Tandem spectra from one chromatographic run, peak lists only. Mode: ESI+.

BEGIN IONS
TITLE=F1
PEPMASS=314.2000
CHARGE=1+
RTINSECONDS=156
297.1840 83
254.1751 100
251.1790 82
209.1329 80
131.0855 88
126.0913 99
107.0855 85
105.0699 88
95.0855 87
81.0700 81
END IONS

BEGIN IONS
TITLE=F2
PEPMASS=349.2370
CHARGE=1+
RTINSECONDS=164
349.2379 100
313.2160 12
295.2044 14
289.1796 16
159.1168 12
147.1168 11
145.1012 13
107.0855 17
95.0855 14
81.0700 17
END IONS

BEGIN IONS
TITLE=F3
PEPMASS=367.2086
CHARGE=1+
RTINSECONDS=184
367.2094 100
349.2008 18
331.1898 23
303.1960 22
291.1582 17
285.1841 23
267.1740 16
147.1169 12
109.1012 14
107.0855 14
END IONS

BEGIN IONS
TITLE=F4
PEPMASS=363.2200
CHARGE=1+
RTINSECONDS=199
363.2173 100
299.1996 65
291.1959 89
145.1012 85
133.1011 72
121.1011 86
107.0855 76
95.0855 90
93.0699 67
81.0700 78
END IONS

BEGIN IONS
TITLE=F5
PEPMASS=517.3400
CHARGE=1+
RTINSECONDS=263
293.2112 64
159.1168 70
133.1013 65
125.0961 58
121.1012 86
109.1012 97
107.0856 74
95.0856 100
93.0700 72
81.0702 96
END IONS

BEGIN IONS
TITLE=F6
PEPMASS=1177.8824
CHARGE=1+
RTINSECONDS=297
375.2890 6
358.2821 18
357.2788 100
339.2682 11
321.2572 4
221.1536 4
215.1795 6
195.1377 4
175.1480 3
135.1167 4
END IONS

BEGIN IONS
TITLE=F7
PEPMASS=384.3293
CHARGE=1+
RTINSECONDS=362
384.3296 100
109.9223 1
92.0527 10
74.0426 1
END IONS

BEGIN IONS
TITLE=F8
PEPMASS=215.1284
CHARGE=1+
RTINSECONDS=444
215.1283 100
193.0025 10
192.0193 27
173.9417 12
151.9410 29
150.9256 11
133.9300 6
129.9515 32
121.9458 6
64.0161 24
END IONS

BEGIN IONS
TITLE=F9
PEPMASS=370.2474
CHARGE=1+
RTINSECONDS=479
355.0702 9
285.0093 14
268.9778 7
247.1665 4
147.0651 3
129.0545 6
125.0901 2
124.0870 100
91.0574 22
73.0472 8
END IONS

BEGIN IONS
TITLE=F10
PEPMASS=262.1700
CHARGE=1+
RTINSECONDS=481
255.9180 4
238.9116 5
237.9085 54
220.9058 6
219.8978 5
149.0961 100
90.9767 6
85.0649 5
84.9598 24
81.0699 6
END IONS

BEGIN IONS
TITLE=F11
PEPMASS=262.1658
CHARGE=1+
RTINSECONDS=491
243.1385 8
237.9076 41
149.0961 100
131.0848 5
124.8595 5
95.0854 7
90.9766 21
84.9599 25
57.0703 5
57.0183 4
END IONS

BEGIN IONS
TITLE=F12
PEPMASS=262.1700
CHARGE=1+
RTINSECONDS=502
245.1168 7
237.9084 22
201.1268 6
160.7992 6
149.0962 100
90.9768 8
84.9598 7
67.9348 5
57.0705 6
END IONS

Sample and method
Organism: Rattus norvegicus
MS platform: Q Exactive
Preparation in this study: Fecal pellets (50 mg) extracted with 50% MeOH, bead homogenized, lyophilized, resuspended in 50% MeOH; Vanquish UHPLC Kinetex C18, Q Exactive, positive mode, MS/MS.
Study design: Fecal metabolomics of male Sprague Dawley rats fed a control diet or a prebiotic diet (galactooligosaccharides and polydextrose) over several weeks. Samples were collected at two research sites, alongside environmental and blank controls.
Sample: material: feces
Data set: ONR RatStudy
Repository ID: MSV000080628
